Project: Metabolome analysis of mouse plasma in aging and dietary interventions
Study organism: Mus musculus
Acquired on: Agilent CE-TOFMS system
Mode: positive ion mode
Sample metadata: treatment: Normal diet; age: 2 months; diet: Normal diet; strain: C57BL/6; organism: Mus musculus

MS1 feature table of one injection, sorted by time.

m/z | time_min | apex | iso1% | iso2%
443.334 | 39.37 | 4.5e3 | - | -
311.254 | 39.37 | 4.5e3 | - | -
68.022 | 39.38 | 3.9e3 | - | -
107.072 | 39.38 | 3.3e3 | - | -
487.365 | 39.39 | 3.0e3 | - | -
67.484 | 39.39 | 2.3e3 | - | -
66.997 | 39.42 | 3.2e3 | - | -
97.202 | 39.42 | 2.3e3 | - | -
125.039 | 39.43 | 3.0e3 | - | -
182.032 | 39.43 | 2.8e3 | - | -
67.238 | 39.44 | 3.0e3 | - | -
64.980 | 39.44 | 2.7e3 | - | -
297.245 | 39.45 | 2.6e3 | - | -
165.015 | 39.47 | 2.6e3 | - | -
413.330 | 39.48 | 3.4e3 | - | -
66.530 | 39.49 | 4.9e3 | - | -
135.024 | 39.50 | 3.6e3 | - | -
129.033 | 39.51 | 1.0e4 | - | -
66.982 | 39.53 | 3.1e3 | - | -
107.072 | 39.57 | 3.6e3 | - | -
385.290 | 39.57 | 2.6e3 | 26 | -
385.297 | 39.58 | 2.3e3 | 28 | -
67.237 | 39.59 | 2.9e3 | - | -
125.043 | 39.59 | 2.6e3 | - | -
487.359 | 39.60 | 2.5e3 | - | -
66.945 | 39.62 | 3.3e3 | - | -
66.413 | 39.63 | 5.8e3 | - | -
66.521 | 39.63 | 5.1e3 | - | -
66.503 | 39.63 | 5.0e3 | - | -
182.032 | 39.63 | 2.8e3 | - | -
68.076 | 39.63 | 2.6e3 | - | -
251.073 | 39.64 | 2.7e3 | - | -
51.106 | 39.64 | 2.3e3 | - | -
66.343 | 39.65 | 6.2e3 | - | -
116.996 | 39.68 | 5.1e3 | - | -
162.995 | 39.68 | 3.9e3 | - | -
165.014 | 39.68 | 2.5e3 | - | -
87.080 | 39.69 | 2.8e3 | - | -
65.939 | 39.71 | 9.4e3 | - | -
68.022 | 39.72 | 4.0e3 | - | -
